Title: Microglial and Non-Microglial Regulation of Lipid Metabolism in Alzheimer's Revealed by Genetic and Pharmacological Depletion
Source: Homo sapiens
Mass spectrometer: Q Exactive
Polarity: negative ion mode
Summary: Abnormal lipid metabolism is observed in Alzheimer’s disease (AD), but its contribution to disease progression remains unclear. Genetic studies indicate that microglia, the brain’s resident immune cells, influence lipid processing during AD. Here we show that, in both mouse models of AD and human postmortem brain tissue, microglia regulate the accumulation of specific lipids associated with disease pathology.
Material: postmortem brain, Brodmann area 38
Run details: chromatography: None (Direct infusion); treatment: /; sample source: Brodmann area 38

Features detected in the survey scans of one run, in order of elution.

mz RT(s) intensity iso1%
736.434 166 4.2e4 -
580.358 167 4.0e4 -
993.416 167 3.6e4 -
847.638 167 3.5e4 -
591.224 168 3.9e4 -
927.928 168 3.7e4 -
996.554 169 4.4e4 -
772.542 169 4.3e4 -
728.554 169 4.2e4 -
828.891 169 3.9e4 -
710.463 169 3.8e4 -
845.558 169 3.5e4 -
819.529 169 4.3e4 -
735.289 169 4.1e4 -
582.278 169 4.1e4 -
831.530 169 4.0e4 -
715.320 169 4.0e4 -
824.655 169 3.5e4 -
587.366 169 3.3e4 -
665.434 170 4.4e4 -
838.585 170 4.3e4 -
695.903 170 4.3e4 -
827.557 170 3.5e4 -
704.954 170 4.0e4 -
819.511 170 3.4e4 -
924.918 171 3.0e4 -
759.429 172 4.0e4 -
788.575 172 3.6e4 -
827.937 173 2.8e4 -
592.306 174 2.6e4 -
810.432 174 3.5e4 -
824.570 174 2.4e4 -
957.916 175 4.1e4 -
980.560 175 3.4e4 -
617.867 175 3.2e4 -
847.637 176 3.3e4 -
772.542 177 4.1e4 -
740.507 177 4.0e4 -
643.549 177 4.2e4 -
927.928 177 4.0e4 -
888.842 177 3.6e4 -
874.600 178 4.4e4 -
840.525 178 3.7e4 -
889.570 178 3.4e4 -
599.523 178 3.1e4 -
578.909 179 3.9e4 -
627.447 180 4.0e4 -
721.496 180 2.9e4 -
780.524 181 3.5e4 -
622.952 182 2.4e4 -
834.942 182 4.2e4 -
847.525 182 3.6e4 -
905.649 183 4.4e4 -
625.949 183 4.0e4 -
874.923 183 4.0e4 -
777.505 183 3.7e4 -
879.599 183 2.9e4 -
867.924 183 4.4e4 -
551.950 183 3.0e4 -
704.955 184 3.2e4 -
828.892 185 4.1e4 -
823.576 185 3.9e4 -
723.450 185 3.6e4 -
850.515 185 3.3e4 -
863.615 185 3.3e4 -
927.928 185 4.2e4 -
781.529 185 4.0e4 -
868.597 185 3.9e4 -
996.554 185 3.8e4 -
961.879 185 3.6e4 -
974.914 185 3.3e4 -
859.422 186 4.4e4 -
718.460 186 2.8e4 -
865.494 186 3.8e4 -
774.931 186 3.8e4 -
808.659 186 3.8e4 -
740.936 186 3.7e4 -
608.280 186 3.5e4 -
582.278 187 3.6e4 -
592.306 187 4.2e4 -
846.542 187 4.2e4 -
980.559 187 3.3e4 -
696.474 187 3.3e4 -
627.554 187 3.0e4 -
943.419 188 4.1e4 -
695.903 188 3.7e4 -
754.568 188 3.1e4 -
900.918 188 4.2e4 -
620.915 188 4.1e4 -
811.561 188 4.0e4 -
683.588 188 4.0e4 -
874.600 188 3.5e4 -
888.843 189 3.2e4 -
805.601 190 4.1e4 -
646.609 190 3.9e4 -
603.317 190 3.0e4 -
889.571 190 4.3e4 -
915.635 190 3.6e4 -
927.929 190 3.5e4 -
625.949 190 3.3e4 -
781.514 190 3.2e4 -
699.974 191 3.4e4 -
918.655 192 4.4e4 -
591.224 192 4.1e4 -
594.957 192 3.8e4 -
861.937 192 3.2e4 -
907.525 192 4.5e4 -
850.515 192 3.8e4 -
715.320 193 4.4e4 -
756.930 193 4.2e4 -
993.417 193 3.1e4 -
551.951 193 3.1e4 -
850.922 194 4.5e4 -
626.440 194 4.2e4 -
840.525 194 3.8e4 -
627.446 194 3.4e4 -
878.887 194 3.1e4 -
855.496 194 2.9e4 -
820.477 194 3.9e4 -
824.569 194 3.4e4 -
993.919 195 3.5e4 -
847.525 195 3.3e4 -
842.540 195 3.0e4 -
723.511 195 2.9e4 -
943.795 195 3.9e4 -
874.924 195 3.7e4 -
736.387 195 3.6e4 -
977.541 195 3.1e4 -
592.860 195 3.0e4 -
828.892 196 4.3e4 -
734.935 196 3.8e4 -
600.488 196 3.8e4 -
996.554 196 2.9e4 -
927.928 196 4.3e4 -
863.613 196 3.3e4 -
917.847 197 4.4e4 -
734.966 197 3.9e4 -
767.512 197 3.9e4 -
822.555 197 3.8e4 -
745.552 197 3.5e4 -
905.650 198 4.4e4 -
834.942 198 4.3e4 -
665.434 198 4.1e4 -
902.596 198 3.9e4 -
811.891 198 3.7e4 -
735.289 198 3.6e4 -
915.635 199 4.5e4 -
872.530 199 3.9e4 -
759.428 199 3.8e4 -
618.875 199 3.6e4 -
584.351 199 3.2e4 -
579.273 199 4.3e4 -
902.945 199 3.9e4 -
874.600 199 3.7e4 -
650.937 200 3.9e4 -
937.933 200 3.3e4 -
811.561 201 3.9e4 -
956.915 201 3.3e4 -
889.571 202 4.3e4 -
809.566 202 3.9e4 -
661.541 202 3.0e4 -
827.937 202 2.8e4 -
723.450 203 4.1e4 -
626.440 203 4.2e4 -
940.821 203 3.8e4 -
600.488 203 3.7e4 -
704.954 203 3.6e4 -
696.474 203 3.4e4 -
586.226 203 2.7e4 -
582.277 204 4.1e4 -
915.635 204 4.0e4 -
610.952 204 3.9e4 -
659.444 204 3.7e4 -
692.461 204 3.6e4 -
587.366 204 3.4e4 -
950.915 204 3.3e4 -
753.556 204 2.8e4 -
627.554 204 3.0e4 -
683.588 205 3.2e4 -
823.575 205 2.7e4 -
735.289 206 3.5e4 -
902.946 206 3.3e4 -
740.936 206 2.9e4 -
607.467 207 2.7e4 -
597.423 208 4.3e4 -
909.419 208 3.8e4 -
699.472 208 3.8e4 -
617.867 208 3.1e4 -
622.952 208 2.8e4 -
826.671 208 2.7e4 -
630.954 209 3.0e4 -
933.915 209 2.9e4 -
791.550 209 4.0e4 -
778.895 209 3.8e4 -
702.959 209 3.1e4 -
834.480 210 4.2e4 -
924.920 210 4.2e4 -
996.554 210 4.0e4 -
809.426 210 3.8e4 -
723.510 210 3.7e4 -
